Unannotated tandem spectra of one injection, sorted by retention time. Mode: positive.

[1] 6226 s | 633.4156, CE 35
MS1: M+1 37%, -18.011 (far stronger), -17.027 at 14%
m/z	Abund
207.1168	102
214.8379	53
221.0231	184
237.2504	89
245.1537	93
247.1749	76
251.2905	49
263.1789	86
280.9745	51
286.2459	171
287.2004	76
297.2984	68
310.8885	115
312.3620	137
317.3168	116
319.2276	51
325.2980	60
335.1961	80
365.0714	50
367.1660	56
377.1798	92
379.1379	60
391.2678	88
415.1415	73
515.2817	53
537.5703	59
545.4191	71
557.6351	59
559.5841	78
573.4196	302
575.5118	85
579.4407	57
587.4445	243
597.3653	115
615.4743	999
616.4432	65

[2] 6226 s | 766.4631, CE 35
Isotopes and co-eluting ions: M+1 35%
m/z	Abund
221.0896	285
229.1693	73
233.0500	419
235.0106	188
237.2157	64
248.8153	110
253.1394	95
261.1217	91
265.0812	277
266.2145	87
277.0196	793
278.9542	240
293.0657	322
304.6747	58
309.0902	111
310.1932	140
320.9017	215
336.9047	73
360.9201	118
406.4567	142
407.0677	373
408.3714	57
409.0864	55
449.4047	92
450.7677	999
457.6561	62
465.5608	60
494.4401	99
495.0765	132
513.9218	187
557.9957	272
602.1979	144
705.5473	68
707.4340	64
747.4713	98
748.4432	92

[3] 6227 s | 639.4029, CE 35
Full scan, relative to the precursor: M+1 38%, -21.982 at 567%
m/z	Abund
369.2271	21
441.1558	27
475.3998	31
476.1816	20
489.7230	53
533.3360	75
534.4363	38
547.3618	118
548.6110	58
581.3948	999
582.4291	959
597.8774	21
622.6846	36

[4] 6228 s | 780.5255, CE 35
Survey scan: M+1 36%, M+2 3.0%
m/z	Abund
286.9512	44
307.2654	121
323.2982	65
335.3807	105
362.8555	43
373.7571	36
393.2549	51
408.8240	42
435.3349	65
489.4020	46
569.4299	39
583.5181	999
590.3844	49
592.3813	60
594.3549	46
600.7468	96
601.4888	347
634.0776	74
650.2305	39
660.7191	40
689.0277	55
690.1490	41
691.5519	64
707.5423	49
713.6928	51
717.6237	40
727.2039	108
730.4930	41
734.5112	92
735.9258	39
744.4859	140
745.4263	186
750.1224	62
761.6368	67
762.5350	160
763.2386	83

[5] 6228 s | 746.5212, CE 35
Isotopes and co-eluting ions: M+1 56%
m/z	Abund
251.0709	21
279.2108	27
297.1821	87
393.3069	23
491.3234	22
493.5372	113
511.4597	183
529.3917	761
547.2769	891
557.1693	23
564.6118	36
565.2885	295
657.6183	31
675.3085	119
684.4897	34
685.6945	44
693.3187	277
699.4747	22
711.4632	999
727.6158	45
728.5986	95
729.4811	385

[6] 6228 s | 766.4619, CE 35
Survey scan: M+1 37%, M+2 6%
m/z	Abund
221.1004	329
229.1343	82
233.0476	420
235.0895	386
248.8512	107
264.7829	216
266.1262	166
277.0243	999
278.7198	238
293.0327	444
309.1411	133
310.2696	104
320.9755	320
323.0027	212
336.9986	326
354.2071	85
363.0204	68
364.6996	158
394.8521	87
406.2854	211
407.1323	519
408.3747	73
450.9054	982
491.4188	78
494.5302	234
495.1580	290
514.0552	196
549.5099	106
558.1624	330
602.0239	109
617.3283	67
647.5513	86
705.4235	102
735.3397	89
747.9738	166
748.8940	153

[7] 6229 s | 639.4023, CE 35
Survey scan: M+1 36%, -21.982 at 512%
m/z	Abund
279.1545	21
333.2818	22
383.2702	37
389.0758	32
438.5393	29
441.4150	36
469.1393	26
489.3530	26
533.6816	44
534.5572	47
547.4852	56
548.4707	137
580.3506	30
581.4426	890
582.4591	999
596.5109	31
621.5222	26

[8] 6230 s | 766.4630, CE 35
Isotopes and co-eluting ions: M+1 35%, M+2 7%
m/z	Abund
221.0985	168
229.0213	68
233.0137	675
235.0209	453
265.0144	128
273.0663	97
277.1607	956
278.8378	110
293.0082	426
309.0815	83
310.2068	210
320.6962	359
321.3513	105
323.0160	81
325.0358	60
337.0295	299
363.0323	121
364.8308	189
406.2720	121
407.0262	825
408.4676	73
450.7805	999
494.5179	259
495.2102	166
514.0375	192
558.0635	176
587.4567	89
592.2336	60
602.1810	83
607.8483	64
677.4525	103
703.4347	73
705.5187	78
734.2177	65
747.5913	156
748.5237	96

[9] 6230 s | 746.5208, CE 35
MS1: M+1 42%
m/z	Abund
279.2511	46
297.1005	68
392.8668	20
407.2643	27
445.2689	20
470.8232	25
493.6013	53
510.7606	21
511.4777	206
529.5164	842
547.2825	783
554.2595	21
557.1901	22
559.4212	23
563.4669	24
565.3492	311
572.8514	45
598.9417	21
628.6884	22
633.3010	22
657.5018	26
658.1989	24
675.3005	61
675.9415	23
685.4932	74
686.5616	22
693.3945	209
700.2437	35
711.4287	999
727.7648	55
728.7289	90
729.4752	300

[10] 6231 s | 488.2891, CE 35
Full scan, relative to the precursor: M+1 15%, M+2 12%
m/z	Abund
147.0951	88
163.0843	79
207.1590	119
221.0800	330
251.1145	999
294.9124	39
338.8602	160
380.4391	110
381.0641	262
460.2852	45
470.4287	70

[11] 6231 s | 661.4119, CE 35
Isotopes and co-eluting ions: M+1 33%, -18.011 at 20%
m/z	Abund
207.0320	84
221.1881	173
233.2199	134
243.1198	63
247.1209	197
249.0608	62
263.1226	62
285.2279	72
286.2050	120
287.2836	71
302.1747	58
311.1948	63
312.1927	140
313.3548	75
315.1686	58
329.1841	97
343.2580	88
345.2910	272
363.1888	60
377.3293	135
382.3528	315
389.3328	107
407.3597	60
411.1893	282
437.2568	387
441.4018	59
453.2620	92
523.3719	149
569.3787	289
579.6274	93
597.4431	235
601.5986	65
603.5693	129
615.4590	999
642.6241	81
643.4670	394

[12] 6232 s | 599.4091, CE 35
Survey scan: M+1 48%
m/z	Abund
195.1030	27
203.2165	23
207.1348	35
209.0922	45
221.0327	186
233.1268	35
235.1908	29
237.1766	37
247.1744	25
259.1238	27
273.2024	28
275.2690	27
281.2732	59
285.1667	22
287.1657	22
299.3398	42
359.2351	29
361.2038	24
364.2749	42
365.3204	32
373.3159	21
377.2645	58
391.2180	66
401.3585	24
415.2350	32
419.2965	33
431.4125	22
441.3107	78
489.3530	43
493.3428	39
507.2960	999
543.3260	22
563.4641	86
581.4410	468

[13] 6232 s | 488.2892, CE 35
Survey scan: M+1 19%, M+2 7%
m/z	Abund
147.0031	89
162.9053	74
190.8238	31
207.0301	229
217.0397	23
219.0134	22
221.0836	499
251.0441	999
338.7570	172
380.9623	303
470.3138	46

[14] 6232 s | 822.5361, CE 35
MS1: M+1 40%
m/z	Abund
338.9495	54
354.1271	36
364.9716	34
403.4962	34
454.4725	52
471.4420	40
491.5573	72
496.3163	90
498.3453	135
515.0828	79
525.5349	38
531.6117	65
543.4722	36
566.1909	78
592.5292	40
619.5417	52
625.4744	999
631.7888	58
643.3892	89
648.6068	60
650.6305	50
652.3400	76
673.4837	51
675.2874	58
692.4506	36
701.0478	40
702.1148	50
704.6059	36
735.5042	53
741.8400	44
754.6445	60
762.8350	66
777.4402	67
779.3041	62
787.3932	34
804.7331	137

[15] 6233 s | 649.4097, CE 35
m/z	Abund
269.3070	127
283.2780	172
333.1582	57
407.0699	84
407.9891	169
459.3317	194
463.3044	211
479.6569	116
501.7310	190
509.2457	151
519.2070	104
536.3087	73
537.0743	336
543.4815	321
545.5728	253
547.4194	160
560.1525	150
561.3213	105
587.3425	119
591.4429	758
593.3018	999
598.3688	104
631.4601	405
632.2785	119

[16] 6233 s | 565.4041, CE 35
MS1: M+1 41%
m/z	Abund
172.9852	164
207.0355	193
209.1021	245
211.1092	167
221.0895	453
223.2130	174
225.1862	215
247.2293	165
263.1464	158
271.1806	173
272.2396	258
274.2675	173
278.8432	186
285.0777	211
287.2245	246
301.3007	206
305.2324	159
311.2825	385
312.3453	193
313.3118	204
351.2989	192
357.3591	162
358.3322	233
365.3573	167
371.3254	189
372.3402	157
385.2037	418
386.3398	195
406.1274	174
459.4525	211
473.3480	503
474.4429	859
509.4777	433
510.5129	382
547.3759	885
548.4405	999

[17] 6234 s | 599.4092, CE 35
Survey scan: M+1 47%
m/z	Abund
207.1896	30
209.1485	39
221.1369	150
223.0557	26
233.1749	36
235.0012	22
237.2500	24
247.0580	27
259.2909	22
261.2234	21
263.1771	24
281.3105	54
287.1609	28
299.1577	44
311.2172	23
359.2844	33
364.2485	35
365.3328	34
373.3145	27
377.3073	67
391.2744	54
401.3309	32
415.3501	43
419.3064	22
441.3176	70
489.4288	45
493.4348	28
507.3510	999
525.3299	21
563.5079	79
581.4082	453

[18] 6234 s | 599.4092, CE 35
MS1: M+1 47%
m/z	Abund
203.2600	39
207.2520	33
209.1813	48
210.1879	39
221.0533	133
222.0785	92
233.1023	34
247.2162	36
281.2477	51
282.2556	45
288.2218	44
299.1775	36
300.1921	39
359.2782	30
360.2263	29
364.3708	42
365.3668	48
366.2874	29
377.2748	40
378.3844	44
391.3816	45
392.4130	45
400.4166	35
402.0483	38
419.4947	33
420.4763	32
441.4464	43
442.3803	93
490.4514	48
494.4295	30
507.3018	281
508.4366	999
526.4026	42
546.5048	35
564.3906	170
582.3724	956

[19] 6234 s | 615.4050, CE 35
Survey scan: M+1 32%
m/z	Abund
195.0910	38
203.1177	88
207.1515	65
221.0413	137
234.1850	34
235.1065	48
236.9915	39
247.0854	30
253.1703	40
261.2588	43
271.2348	83
275.2074	37
276.8765	33
283.2667	36
285.3335	55
286.2633	241
287.3027	159
288.2355	52
290.1621	38
299.3473	77
313.1147	85
387.2531	40
391.2370	96
393.1974	48
417.6893	31
427.4598	31
435.3386	49
443.3041	49
471.4638	32
523.4001	72
524.3614	148
525.4225	368
537.3201	42
559.4203	87
581.4631	170
599.4438	999

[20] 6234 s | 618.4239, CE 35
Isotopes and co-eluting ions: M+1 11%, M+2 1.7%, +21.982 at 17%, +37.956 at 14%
m/z	Abund
179.1215	55
193.0115	79
197.9263	55
221.1686	73
226.1898	37
236.0560	70
246.2737	38
285.3288	71
286.2912	130
287.0815	184
313.1409	88
317.3231	77
321.1456	47
328.2392	61
340.3624	43
342.1732	39
377.1468	39
378.3102	159
392.3129	52
397.3936	71
418.4534	125
442.2215	47
444.4904	70
462.3414	71
504.4550	49
508.3193	87
519.2740	90
526.5074	306
544.6348	43
557.5715	44
559.8165	93
560.5782	51
582.5122	113
599.2109	72
600.4738	999
601.4224	63

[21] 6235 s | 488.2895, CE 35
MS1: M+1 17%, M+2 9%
m/z	Abund
147.0654	35
163.0070	61
207.1567	130
221.0913	220
251.0398	999
294.9836	33
338.4106	63
339.2026	129
380.9139	198
470.3828	27

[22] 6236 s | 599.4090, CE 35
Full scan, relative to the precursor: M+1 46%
m/z	Abund
203.1750	27
207.0925	35
209.1996	48
221.0822	167
223.0818	25
225.1288	27
233.1999	39
235.1667	20
237.1516	37
247.1547	35
251.2642	23
259.1768	27
261.1805	20
275.1596	27
281.2593	59
285.1606	23
287.3040	20
299.3167	41
359.2774	36
364.2996	50
365.3699	32
373.3542	24
377.3376	57
391.3423	38
401.2574	30
415.2751	51
441.3433	73
489.4656	34
493.5140	31
507.3553	999
525.3873	30
545.4654	23
563.4354	83
581.4168	470

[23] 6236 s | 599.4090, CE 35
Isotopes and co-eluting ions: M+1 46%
m/z	Abund
203.0825	25
207.1698	36
209.1733	35
210.1145	25
221.0732	125
222.1220	69
233.2100	35
235.1332	27
247.2680	27
262.1797	26
273.1857	26
281.1811	33
282.1832	35
299.1630	29
300.1934	26
365.2398	59
366.3719	33
377.3080	42
378.2640	57
391.3727	31
392.3455	47
402.3224	28
418.3890	34
441.5245	51
442.2869	72
490.4501	51
494.3398	42
507.3254	220
508.3423	941
526.4406	34
542.4445	28
544.3796	46
546.4653	25
563.9565	47
564.6074	109
582.3528	999

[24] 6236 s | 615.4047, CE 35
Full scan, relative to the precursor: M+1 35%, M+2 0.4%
m/z	Abund
185.2216	46
195.0553	45
209.1496	71
211.2404	56
222.2033	98
223.1775	65
224.9127	41
233.1457	109
238.1632	43
247.2296	49
271.1625	80
273.2759	60
285.1325	53
286.1671	407
287.2516	193
288.1759	69
299.1622	56
300.1979	45
311.3055	41
313.1329	82
325.1648	44
373.2149	58
377.3015	67
378.3906	44
379.3040	74
390.4702	52
391.3594	167
417.2278	58
467.3612	53
507.2585	40
523.2756	47
524.3581	169
525.3525	429
559.6491	65
581.4313	177
599.4798	999

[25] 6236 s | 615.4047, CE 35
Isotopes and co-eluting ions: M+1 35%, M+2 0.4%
m/z	Abund
197.0391	39
203.1363	29
206.8476	74
209.1629	50
210.1225	35
221.1062	124
222.2494	44
229.0220	40
233.1718	49
237.2341	32
248.2141	37
261.2783	48
271.1361	32
273.2648	54
274.1387	41
277.1180	37
286.2183	164
287.1766	148
299.2578	41
312.3372	33
313.2350	40
325.2554	49
326.3905	31
353.3049	30
379.4016	31
390.2075	39
435.3633	32
440.2991	35
460.4163	35
506.4459	39
510.3620	51
523.4984	270
524.4909	999
558.4393	69
580.5815	55
598.5580	542

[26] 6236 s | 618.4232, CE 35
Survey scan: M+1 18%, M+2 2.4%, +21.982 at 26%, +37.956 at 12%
m/z	Abund
185.0602	108
189.2319	61
193.1088	79
199.1902	51
209.1560	126
210.9672	104
221.9151	75
225.1318	83
233.1286	51
235.2197	127
251.1525	46
278.0510	53
285.7336	133
287.1972	361
298.2937	49
313.3471	64
348.7065	100
354.3954	58
371.3303	98
374.1379	43
378.3243	68
381.0771	53
392.4272	50
418.3506	58
468.2950	44
486.4343	47
508.0936	51
526.5179	171
551.0205	77
564.6249	99
572.7292	45
582.3734	102
589.6216	159
598.5585	45
600.4181	999
601.4744	73

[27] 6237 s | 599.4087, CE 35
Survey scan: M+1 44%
m/z	Abund
207.2024	37
209.1965	50
221.0861	150
222.1394	82
225.1624	30
233.1324	46
237.1663	27
281.2924	35
282.3141	28
299.2210	26
314.3464	31
344.4043	25
360.3708	27
365.2874	47
374.3926	29
377.2454	44
378.3557	75
390.3238	25
391.3066	29
392.3167	57
402.2305	26
416.3430	30
418.3458	35
420.3890	35
441.3516	32
442.3024	47
490.3423	42
494.4028	33
507.3738	281
508.3569	999
526.5126	39
542.3732	32
546.5020	31
564.4803	132
581.3184	64
582.4005	919

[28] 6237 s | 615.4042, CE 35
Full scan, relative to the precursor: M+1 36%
m/z	Abund
203.0743	38
207.2094	34
221.1721	134
223.0575	48
225.1311	47
229.1857	41
233.1717	60
235.2136	34
237.1484	32
249.1470	64
259.2514	54
261.2254	62
271.2909	57
273.3021	31
283.1588	39
285.1334	71
286.1790	323
287.2245	75
291.3353	49
297.0995	38
299.2144	71
311.3354	30
312.2992	47
359.2180	52
377.2131	150
378.3628	53
389.2285	67
407.3412	50
421.2694	44
459.3723	34
463.2230	31
505.4337	60
523.4186	999
557.5368	93
579.4590	138
597.4630	559

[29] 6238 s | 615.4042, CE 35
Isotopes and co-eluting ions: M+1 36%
m/z	Abund
191.1917	33
202.9480	50
207.1978	51
221.1622	187
225.2106	47
233.2015	46
235.2499	35
242.0493	38
249.1372	40
271.2228	72
285.1602	41
286.2792	372
287.3007	135
288.2720	52
297.1055	76
299.3051	72
311.2913	41
313.3046	70
343.3264	33
351.9955	46
361.2803	34
377.3238	36
379.3677	68
391.3272	137
393.2650	47
395.3203	44
435.5007	51
467.4490	46
507.3442	51
524.5068	210
525.4205	519
538.5529	39
557.4022	32
559.4476	87
581.3721	106
599.3821	999

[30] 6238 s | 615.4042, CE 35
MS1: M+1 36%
m/z	Abund
207.1682	63
210.1895	50
221.0801	204
222.0793	88
225.2129	57
233.2016	37
234.1807	49
245.1815	37
261.1406	43
271.1062	54
272.2410	42
285.0201	71
286.2009	259
287.2430	193
297.2036	35
298.2177	49
299.2477	52
300.1962	35
312.2299	57
313.3915	57
352.2385	43
377.2886	85
378.2981	118
379.4242	48
390.3309	98
408.3713	48
440.2910	39
442.4030	60
506.2425	57
510.4256	44
523.3101	287
524.3528	999
537.3055	59
580.4849	107
597.5910	38
598.4665	659

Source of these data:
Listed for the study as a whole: Petroselinum crispum, blank sample
MS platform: LTQ-FT (Thermo Fisher Scientific)
This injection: cultivar: Paramount; organism: Petroselinum crispum; treatment: greenhouse grown, 34S labeled
Project: LC-MS analysis of parsley
